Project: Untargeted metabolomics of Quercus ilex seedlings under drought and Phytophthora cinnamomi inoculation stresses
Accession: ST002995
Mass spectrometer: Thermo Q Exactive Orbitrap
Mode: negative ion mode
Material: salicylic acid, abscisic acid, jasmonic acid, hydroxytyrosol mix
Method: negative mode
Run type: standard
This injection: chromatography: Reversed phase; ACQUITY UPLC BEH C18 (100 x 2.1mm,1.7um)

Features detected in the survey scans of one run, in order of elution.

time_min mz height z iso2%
12.70 579.8431 4.3e5 - -
12.70 681.8242 3.0e5 - -
12.70 500.8638 2.9e5 - -
12.70 174.9638 1.7e5 - -
12.70 787.8459 1.6e5 - -
12.70 674.7819 1.5e5 - -
12.70 674.8350 1.4e5 - -
12.70 641.8134 1.4e5 - -
12.72 548.8574 7.6e5 - -
12.72 368.9065 4.4e5 - -
12.72 667.8500 2.9e5 - -
12.72 448.8598 1.9e5 - -
12.72 131.9474 1.3e5 - -
12.73 321.2103 8.8e5 1 -
12.73 736.8040 3.8e5 - -
12.73 584.8138 2.2e5 - -
12.73 534.8579 1.8e5 - -
12.73 690.7989 1.2e5 - -
12.74 684.8324 7.5e5 - -
12.74 950.7646 4.6e5 - -
12.74 480.8697 3.4e5 - -
12.74 130.9836 1.8e5 - -
12.74 638.8340 1.7e5 - -
12.74 132.9482 1.1e5 - -
12.76 532.8418 8.6e5 - -
12.76 600.8296 7.3e5 - -
12.76 391.9046 2.9e5 - -
12.76 278.9372 2.7e5 - -
12.76 538.8600 2.5e5 - -
12.76 537.8661 2.3e5 - -
12.76 233.1546 1.5e5 - -
12.76 113.0011 1.3e5 - -
12.77 662.8525 4.5e5 - -
12.77 715.8181 3.3e5 - -
12.77 244.8974 2.8e5 - -
12.77 540.8543 1.8e5 - -
12.77 916.8008 1.7e5 - -
12.77 504.8644 1.7e5 - -
12.77 432.8772 1.3e5 - -
12.79 112.4183 6.0e5 - -
12.79 800.8159 1.8e5 - -
12.79 1012.7352 1.8e5 - -
12.79 729.8214 1.5e5 - -
12.79 572.8509 1.5e5 - -
12.79 190.8908 1.4e5 - -
12.80 227.9663 5.3e5 - -
12.80 166.9612 3.1e5 - -
12.80 584.8848 1.7e5 - -
12.80 520.8078 1.5e5 - -
12.80 720.8584 1.3e5 - -
12.80 450.8985 1.1e5 - -
12.81 464.8541 8.0e5 - -
12.81 804.7907 1.7e5 - -
12.81 529.4624 1.4e5 - -
12.81 110.9852 1.2e5 - -
12.82 144.9992 8.7e5 - -
12.82 113.5551 5.8e5 - -
12.82 323.9171 3.7e5 - -
12.82 84.9907 3.4e5 - -
12.82 420.8905 3.0e5 - -
12.82 255.9298 2.8e5 - -
12.82 503.8732 2.6e5 - -
12.82 633.8564 2.4e5 - -
12.82 469.8795 2.2e5 - -
12.82 91.4606 2.2e5 - -
12.82 503.8479 1.9e5 - -
12.82 222.9155 1.2e5 - -
12.82 150.9476 1.1e5 - -
12.84 300.9193 5.1e5 - -
12.84 494.8446 2.1e5 - -
12.84 516.8472 1.7e5 - -
12.84 834.8105 1.2e5 - -
12.85 613.8369 3.3e5 - -
12.85 474.8674 2.1e5 - -
12.85 798.8136 1.4e5 - -
12.87 112.9945 3.7e5 - -
12.87 190.0145 2.7e5 - -
12.87 820.7575 2.3e5 - -
12.87 571.8593 2.1e5 - -
12.87 160.9826 1.8e5 - -
12.87 675.8068 1.6e5 - -
12.88 314.9380 2.2e5 - -
12.88 147.0298 1.7e5 - -
12.88 747.8053 1.6e5 - -
12.88 113.0113 1.6e5 - -
12.88 826.7746 1.2e5 - -
12.89 442.8727 9.4e5 - -
12.89 662.8006 5.1e5 - -
12.89 644.8221 2.7e5 - -
12.89 448.9103 1.9e5 - -
12.89 234.9486 1.5e5 - -
12.89 608.8422 1.4e5 - -
12.89 265.9505 1.3e5 - -
12.91 186.9387 8.7e5 - -
12.91 668.8167 5.5e5 - -
12.91 136.9830 2.6e5 - -
12.91 301.9351 1.3e5 - -
12.91 572.8700 1.2e5 - -
12.92 86.9863 5.8e5 - -
12.92 647.8306 3.9e5 - -
12.92 146.9463 3.4e5 - -
12.92 752.7689 3.1e5 - -
12.92 266.9046 2.1e5 - -
12.92 469.8539 1.9e5 - -
12.92 537.8416 1.9e5 - -
12.92 240.9287 1.8e5 - -
12.92 392.9055 1.7e5 - -
12.92 652.8714 1.4e5 - -
12.92 734.8284 1.4e5 - -
12.92 450.9131 1.3e5 - -
12.93 306.8977 8.3e5 - -
12.93 214.9339 5.0e5 - -
12.93 296.9506 3.1e5 - -
12.93 466.8718 2.3e5 - -
12.93 477.8622 2.0e5 - -
12.93 674.7809 2.0e5 - -
12.93 521.8620 2.0e5 - -
12.93 596.8539 1.7e5 - -
12.93 749.8120 1.6e5 - -
12.93 668.7663 1.6e5 - -
12.95 542.8391 6.6e5 - -
12.95 112.4178 4.6e5 - -
12.95 511.8557 4.0e5 - -
12.95 148.9187 3.8e5 - -
12.95 876.7608 3.3e5 - -
12.95 607.8198 2.0e5 - -
12.95 616.7943 1.7e5 - -
12.95 579.8181 1.4e5 - -
12.95 157.0117 1.2e5 - -
12.96 594.8130 5.7e5 - -
12.96 317.9000 2.0e5 - -
12.96 325.1659 1.5e5 - -
12.96 145.9999 1.4e5 - -
12.96 448.8386 1.3e5 - -
12.97 210.9499 3.8e5 - -
12.99 453.8751 2.0e5 - -
12.99 288.8872 1.9e5 - -
12.99 430.8768 1.4e5 - -
12.99 238.9103 1.2e5 - -
13.00 390.8501 9.2e5 - -
13.00 526.8248 7.3e5 - -
13.00 426.8565 3.0e5 - -
13.00 504.8442 2.1e5 - -
13.00 573.8258 1.6e5 - -
13.00 100.9259 1.3e5 - -
13.00 763.8151 1.1e5 - -
13.01 780.8264 4.6e5 - -
13.01 808.7736 4.3e5 - -
13.01 332.9217 3.8e5 - -
13.01 133.0181 2.7e5 - -
13.01 505.8382 2.6e5 - -
13.01 493.1877 1.8e5 - -
13.01 226.0648 1.6e5 - -
13.01 116.0254 1.3e5 - -
13.03 129.9757 1.1e6 - -
13.03 712.8382 8.1e5 - -
13.03 740.7861 5.1e5 - -
13.03 207.9675 3.4e5 - -
13.03 314.9238 2.7e5 - -
13.03 539.8327 2.3e5 - -
13.03 724.7698 2.0e5 - -
13.03 510.8091 1.8e5 - -
13.03 746.7527 1.7e5 - -
13.03 458.8622 1.7e5 - -
13.03 374.8552 1.3e5 - -
13.04 582.8303 8.4e5 - -
13.04 146.9974 6.8e5 - -
13.04 672.7985 5.6e5 - -
13.04 424.9113 4.3e5 - -
13.04 332.1737 3.7e5 - -
13.04 492.8987 3.6e5 - -
13.04 598.8543 3.4e5 - -
13.04 189.9315 3.3e5 - -
13.04 666.7824 3.2e5 - -
13.04 656.7838 3.1e5 - -
13.04 96.9663 3.0e5 - -
13.04 660.8246 2.8e5 - -
13.04 176.9090 2.4e5 - -
13.04 666.8416 2.1e5 - -
13.04 842.7971 1.9e5 - -
13.04 104.9289 1.3e5 - -
13.06 458.8373 8.8e5 - -
13.06 362.9021 8.6e5 - -
13.06 394.8913 8.3e5 - -
13.06 288.9364 7.1e5 - -
13.06 604.8103 5.1e5 - -
13.06 530.8665 5.0e5 - -
13.06 262.9116 4.6e5 - -
13.06 588.7963 4.5e5 - -
13.06 356.9237 4.0e5 - -
13.06 734.7695 3.6e5 - -
13.06 536.8242 3.3e5 - -
13.06 436.8555 3.3e5 - -
13.06 870.7433 3.3e5 - -
13.06 214.9107 2.9e5 - -
13.06 774.8091 2.6e5 - -
13.06 146.9612 2.1e5 - -
13.06 938.7328 2.0e5 - -
13.06 444.8815 1.9e5 - -
13.06 610.7844 1.4e5 - -
13.06 71.0138 1.2e5 - -
13.07 502.8594 6.6e5 - -
13.07 134.8649 6.1e5 - -
13.07 520.8075 5.0e5 - -
13.07 706.8209 4.4e5 - -
13.07 650.8178 4.3e5 - -
13.07 246.9363 4.0e5 - -
13.07 400.9091 3.7e5 - -
13.07 592.8369 3.3e5 - -
13.07 424.8731 3.1e5 - -
13.07 356.8854 2.7e5 - -
13.07 802.7568 2.4e5 - -
13.07 338.8868 2.3e5 - -
13.07 728.8114 2.0e5 - -
13.07 700.8046 1.7e5 - -
13.08 192.9287 8.8e5 - -
13.08 570.8465 8.6e5 - -
13.08 368.8679 8.0e5 - -
13.08 638.8341 6.8e5 - -
13.08 462.8796 5.1e5 - -
13.08 434.8719 4.2e5 - -
13.08 194.9241 3.6e5 - -
13.08 644.8000 3.0e5 - -
13.08 308.9070 2.3e5 - -
13.08 252.9023 1.5e5 - -
13.08 230.9202 1.4e5 - -
13.08 602.8272 1.4e5 - -
13.10 178.9489 1.1e6 - -
13.10 130.9658 4.3e5 - -
13.10 456.8624 4.0e5 - -
13.10 576.8133 3.8e5 - -
13.10 332.8696 3.7e5 - -
13.10 466.8519 3.4e5 - -
13.10 174.9639 3.2e5 - -
13.10 388.8749 3.2e5 - -
13.10 148.8996 3.0e5 - -
13.10 211.9180 2.5e5 - -
13.10 212.8817 2.2e5 - -
13.10 474.8670 2.2e5 - -
13.10 145.9416 1.9e5 - -
13.10 380.8720 1.0e5 - -
13.11 132.8678 1.1e6 - -
13.11 146.9234 7.7e5 - -
13.11 326.9039 7.1e5 - -
13.11 129.9363 6.5e5 - -
13.11 128.9595 4.9e5 - -
13.11 400.8586 4.5e5 - -
13.11 136.8630 4.3e5 - -
13.11 398.8658 3.6e5 - -
13.11 270.8996 3.4e5 - -
13.11 102.9335 3.1e5 - -
13.11 534.8398 3.0e5 - -
13.11 472.8691 2.9e5 - -
13.11 440.8378 2.4e5 - -
13.11 430.8384 2.3e5 - -
13.11 582.7791 2.2e5 - -
13.11 530.8174 2.1e5 - -
13.11 376.8939 2.0e5 - -
13.11 174.9083 1.7e5 - -
13.11 196.9469 1.6e5 - -
13.12 260.9161 1.1e6 - -
13.12 336.8952 9.4e5 1 58
13.12 322.8627 6.0e5 - -
13.12 452.8202 5.4e5 - -
13.12 470.8716 5.1e5 - -
13.12 192.8896 4.8e5 - -
13.12 508.8248 4.2e5 - -
13.12 408.8504 3.8e5 - -
13.12 210.8840 3.8e5 - -
13.12 524.8495 3.8e5 - -
13.12 468.8483 3.7e5 - -
13.12 344.8594 3.2e5 - -
13.12 328.8395 2.7e5 - -
13.12 536.8368 2.2e5 - -
13.12 488.8270 2.1e5 - -
13.12 472.8183 2.1e5 - -
13.12 650.7657 2.0e5 - -
13.12 173.9094 2.0e5 - -
13.12 406.8287 1.8e5 - -
13.12 194.8865 1.8e5 - -
13.12 300.8895 1.7e5 - -
13.12 316.9049 1.6e5 - -
13.12 596.8103 1.6e5 - -
13.12 654.8079 1.5e5 - -
13.14 179.0141 9.9e5 - -
13.14 396.8675 9.8e5 - -
13.14 406.8807 7.4e5 - -
13.14 256.8812 6.6e5 - -
13.14 258.8781 6.2e5 - -
13.14 114.9385 4.9e5 - -
13.14 176.9520 3.8e5 - -
13.14 100.9142 3.3e5 - -
13.14 538.8086 3.1e5 - -
13.14 332.8337 3.1e5 - -
13.14 320.8867 2.8e5 - -
13.14 392.8559 2.6e5 - -
13.14 320.8069 2.5e5 - -
13.14 462.8285 2.4e5 - -
13.14 115.9569 2.2e5 - -
13.14 362.8901 2.0e5 - -
13.14 332.6755 1.8e5 - -
13.14 542.8011 1.8e5 - -
13.14 338.8674 1.7e5 - -
13.14 113.1534 1.7e5 - -
13.14 174.9662 1.5e5 - -
13.14 418.8588 1.4e5 - -
13.14 480.8304 1.3e5 - -
13.15 144.9039 1.0e6 - -
13.15 110.9429 9.8e5 - -
13.15 340.8633 8.5e5 - -
13.15 146.9009 8.2e5 - -
13.15 178.8650 8.1e5 - -
13.15 270.9062 6.9e5 - -
13.15 146.9385 6.5e5 - -
13.15 112.9400 5.8e5 - -
13.15 342.8603 5.4e5 - -
13.15 258.9160 5.1e5 - -
13.15 470.8210 4.2e5 - -
13.15 330.8361 4.0e5 - -
13.15 260.8768 3.5e5 - -
13.15 182.8597 3.0e5 - -
13.15 102.9110 2.7e5 - -
13.15 138.8711 2.6e5 - -
13.15 184.8577 2.5e5 - -
13.15 514.7909 2.4e5 - -
13.15 476.8381 2.4e5 - -
13.15 190.9779 2.3e5 - -
13.15 394.8529 2.2e5 - -
13.15 334.8695 2.2e5 - -
13.15 310.8884 1.8e5 - -
13.15 322.8047 1.8e5 - -
13.15 174.9262 1.7e5 - -
13.15 324.8024 1.6e5 - -
13.15 104.9099 1.5e5 - -
13.16 173.9261 1.1e6 - -
13.16 268.9070 1.0e6 - -
13.16 113.5556 1.0e6 - -
13.16 527.4466 9.8e5 1 -
13.16 270.9707 3.8e5 - -
13.16 410.8480 2.3e5 - -
13.16 532.7919 1.5e5 - -
13.16 143.9519 1.4e5 - -
13.16 180.8995 1.4e5 - -
13.16 442.8211 1.3e5 - -
13.18 134.8751 1.1e6 - -
13.18 180.8620 9.7e5 - -
13.18 330.8782 7.0e5 1 51
13.18 318.8815 6.3e5 - -
13.18 138.8688 5.5e5 - -
13.18 264.8824 5.4e5 - -
13.18 164.9984 4.9e5 - -
13.18 334.8464 4.2e5 - -
13.18 260.9808 3.6e5 - -
13.18 148.8998 3.6e5 - -
13.18 404.8306 3.4e5 - -
13.18 330.8989 3.2e5 - -
13.18 322.8771 3.0e5 - -
13.18 140.8680 3.0e5 - -
13.18 474.8139 2.5e5 - -
13.18 600.7792 2.2e5 - -
13.18 504.7929 1.9e5 - -
13.18 172.9295 1.6e5 - -
13.18 386.8181 1.5e5 - -
13.19 346.8861 1.1e6 - -
13.19 206.8854 9.7e5 1 69
13.19 272.8760 8.1e5 - -
13.19 180.9219 7.4e5 - -
13.19 252.8910 6.3e5 - -
13.19 402.8336 5.4e5 - -
13.19 274.8730 4.8e5 - -
13.19 420.8396 4.7e5 - -
13.19 384.8328 4.1e5 - -
13.19 280.9259 3.8e5 - -
13.19 180.9309 3.7e5 - -
13.19 282.8701 3.0e5 - -
13.19 198.9594 3.0e5 - -
13.19 324.8474 2.9e5 - -
13.19 380.8517 2.6e5 - -
13.19 313.1140 2.0e5 - -
13.19 249.9128 1.9e5 - -
13.19 370.8527 1.8e5 - -
13.20 115.9962 1.0e6 - -
13.20 300.8808 9.8e5 - -
13.20 302.8653 7.2e5 - -
13.20 103.9766 6.0e5 - -
13.20 204.9704 5.5e5 - -
13.20 265.1478 5.0e5 - -
13.20 160.8987 4.6e5 - -
13.20 320.8781 4.5e5 - -
13.20 304.8623 4.0e5 - -
13.20 162.8957 3.5e5 - -
13.20 276.8715 2.9e5 - -
13.20 390.8741 2.7e5 - -
13.20 392.8346 2.5e5 - -
13.20 164.8944 2.4e5 - -
13.20 322.8867 2.4e5 - -
13.20 97.4232 1.6e5 - -
13.22 520.9099 1.0e6 - -
13.22 297.1528 7.9e5 - -
13.22 260.8881 6.9e5 - -
